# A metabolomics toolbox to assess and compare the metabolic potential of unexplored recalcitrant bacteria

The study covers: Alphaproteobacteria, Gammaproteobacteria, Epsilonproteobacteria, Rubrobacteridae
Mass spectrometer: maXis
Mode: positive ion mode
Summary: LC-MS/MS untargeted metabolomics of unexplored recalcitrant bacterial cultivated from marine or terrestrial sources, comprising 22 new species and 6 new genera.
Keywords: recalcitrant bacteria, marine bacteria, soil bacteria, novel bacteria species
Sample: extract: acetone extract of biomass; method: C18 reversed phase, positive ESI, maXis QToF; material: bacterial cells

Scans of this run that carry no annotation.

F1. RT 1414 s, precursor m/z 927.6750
[
927.6758 100%
226.9514 2%
]

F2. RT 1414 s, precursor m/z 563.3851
[
563.3858 100%
226.9517 20%
90.9769 8%
362.9272 4%
294.9389 3%
561.3945 3%
]

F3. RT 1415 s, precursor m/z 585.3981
[
585.3981 100%
226.9518 1%
]

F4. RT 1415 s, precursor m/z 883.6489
[
883.6478 100%
226.9514 2%
]

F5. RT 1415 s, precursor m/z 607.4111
[
607.4107 100%
265.9631 11%
226.9517 6%
129.9876 3%
90.9770 2%
605.4235 2%
576.3836 1%
]

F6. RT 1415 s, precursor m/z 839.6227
[
839.6226 100%
226.9522 12%
90.9768 8%
362.9264 7%
430.9137 4%
294.9397 2%
158.9638 2%
]

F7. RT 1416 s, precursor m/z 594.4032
[
594.4031 100%
]

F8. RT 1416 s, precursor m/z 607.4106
[
607.4104 100%
265.9627 6%
226.9511 3%
90.9768 2%
129.9876 1%
605.4225 1%
227.2004 1%
]

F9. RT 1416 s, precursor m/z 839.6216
[
839.6212 100%
226.9510 8%
90.9767 7%
362.9271 6%
430.9133 5%
]

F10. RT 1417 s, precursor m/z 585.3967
[
585.3973 100%
]

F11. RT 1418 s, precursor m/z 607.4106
[
607.4103 100%
265.9634 4%
226.9519 2%
227.2015 1%
129.9879 1%
90.9769 1%
309.2796 1%
605.4213 1%
]

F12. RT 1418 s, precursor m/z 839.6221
[
839.6212 100%
362.9270 6%
90.9768 5%
226.9516 5%
430.9127 3%
]

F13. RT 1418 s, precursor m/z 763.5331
[
763.5330 100%
495.2924 3%
509.3090 2%
]

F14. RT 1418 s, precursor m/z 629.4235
[
629.4237 100%
594.4022 1%
227.2009 1%
]

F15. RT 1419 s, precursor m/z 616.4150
[
616.4158 100%
615.3977 4%
]

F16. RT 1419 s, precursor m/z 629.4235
[
629.4239 100%
227.2013 1%
309.2788 1%
]

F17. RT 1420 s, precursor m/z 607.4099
[
607.4102 100%
265.9630 1%
605.4221 1%
]

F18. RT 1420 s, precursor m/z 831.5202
[
763.5320 100%
764.5353 48%
765.5390 11%
766.5399 3%
]

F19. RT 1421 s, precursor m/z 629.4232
[
629.4233 100%
227.2012 1%
309.2789 1%
]

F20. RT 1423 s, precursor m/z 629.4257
[
629.4240 100%
227.2017 1%
]

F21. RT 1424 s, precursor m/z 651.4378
[
651.4374 100%
227.2014 2%
309.2812 2%
649.4493 1%
]

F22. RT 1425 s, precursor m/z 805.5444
[
805.5436 100%
737.5165 38%
803.5474 24%
738.5201 16%
81.0695 5%
739.5204 4%
]

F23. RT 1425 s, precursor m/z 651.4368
[
651.4362 100%
227.2012 2%
309.2791 1%
]

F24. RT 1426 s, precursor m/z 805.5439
[
805.5432 100%
737.5167 43%
803.5492 28%
738.5179 14%
739.5250 4%
]

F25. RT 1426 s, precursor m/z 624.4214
[
624.4213 100%
]

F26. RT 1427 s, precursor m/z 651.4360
[
651.4365 100%
227.2020 2%
309.2798 1%
]

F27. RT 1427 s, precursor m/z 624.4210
[
624.4209 100%
]

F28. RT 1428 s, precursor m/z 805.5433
[
805.5432 100%
803.5491 49%
737.5167 49%
738.5186 22%
739.5213 6%
]

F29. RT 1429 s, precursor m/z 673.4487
[
673.4481 100%
227.2006 3%
]

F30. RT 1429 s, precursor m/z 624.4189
[
624.4199 100%
]

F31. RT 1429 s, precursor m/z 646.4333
[
646.4329 100%
]

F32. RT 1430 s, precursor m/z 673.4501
[
673.4502 100%
227.2007 2%
]

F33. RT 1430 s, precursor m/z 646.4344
[
646.4337 100%
]

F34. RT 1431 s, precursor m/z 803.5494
[
803.5483 100%
737.5161 16%
801.5104 10%
738.5209 5%
735.5267 3%
]

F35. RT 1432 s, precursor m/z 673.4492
[
673.4492 100%
227.2009 2%
309.2784 1%
265.9637 1%
226.9512 1%
90.9771 1%
]

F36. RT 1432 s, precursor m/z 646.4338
[
646.4333 100%
]

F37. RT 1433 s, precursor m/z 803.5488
[
803.5491 100%
801.5095 11%
737.5172 11%
738.5197 3%
]

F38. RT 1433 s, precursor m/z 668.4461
[
668.4464 100%
227.2007 4%
309.2805 2%
]

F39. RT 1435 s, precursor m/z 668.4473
[
668.4466 100%
634.4348 2%
]

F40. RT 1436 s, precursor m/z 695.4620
[
695.4628 100%
227.2016 3%
]
